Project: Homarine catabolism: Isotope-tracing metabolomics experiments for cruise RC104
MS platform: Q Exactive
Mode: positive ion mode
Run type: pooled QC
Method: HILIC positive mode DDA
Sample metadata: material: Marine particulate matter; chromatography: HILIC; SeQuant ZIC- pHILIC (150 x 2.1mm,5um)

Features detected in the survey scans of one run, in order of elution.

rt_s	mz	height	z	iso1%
1485	455.8647	1.5e5	-	-
1485	875.7756	1.4e5	-	-
1485	185.1149	1.3e5	-	-
1485	488.8691	1.1e5	-	-
1485	215.0886	1.1e5	-	-
1485	62.9561	8.9e4	-	-
1486	758.8211	1.4e6	-	-
1486	822.7942	6.5e5	1	16
1486	696.8207	4.1e5	-	-
1486	782.7758	3.1e5	-	-
1486	885.7966	2.0e5	-	-
1486	550.8380	1.8e5	-	-
1486	466.8872	1.5e5	-	-
1486	656.8021	1.3e5	-	-
1486	613.3396	8.8e4	2	96
1486	128.5761	4.1e5	-	-
1486	129.3326	4.0e5	-	-
1486	65.0199	3.2e5	-	-
1486	707.8113	3.1e5	-	-
1486	742.7573	1.5e5	-	-
1486	771.7842	1.1e5	-	-
1486	593.8320	9.3e4	-	-
1486	623.3602	8.9e4	-	-
1487	517.8652	3.6e5	-	-
1487	664.8501	3.5e5	-	-
1487	622.8589	3.0e5	-	-
1487	499.8282	2.1e5	-	-
1487	550.8695	1.8e5	-	-
1487	802.8160	1.7e5	-	-
1487	553.8140	1.2e5	-	-
1488	314.9026	6.0e5	-	-
1488	128.9266	2.3e5	-	-
1488	885.2959	2.1e5	-	-
1488	855.7660	1.2e5	-	-
1488	736.8390	9.9e4	-	-
1488	686.8316	9.1e4	-	-
1488	238.0673	8.6e4	-	-
1488	572.8069	8.3e4	-	-
1488	214.9400	7.8e4	-	-
1489	658.7748	5.2e5	-	-
1489	770.3132	1.7e5	-	-
1489	812.8050	1.4e5	-	-
1489	749.3334	1.0e5	-	-
1489	697.3222	7.8e4	-	-
1489	64.9867	9.3e4	-	-
1489	707.3432	7.9e4	-	-
1491	128.9811	1.9e5	-	-
1491	425.8675	1.5e5	-	-
1492	128.9372	8.0e4	-	-
1493	128.8763	3.3e5	-	-
1497	95.0496	1.0e6	-	-
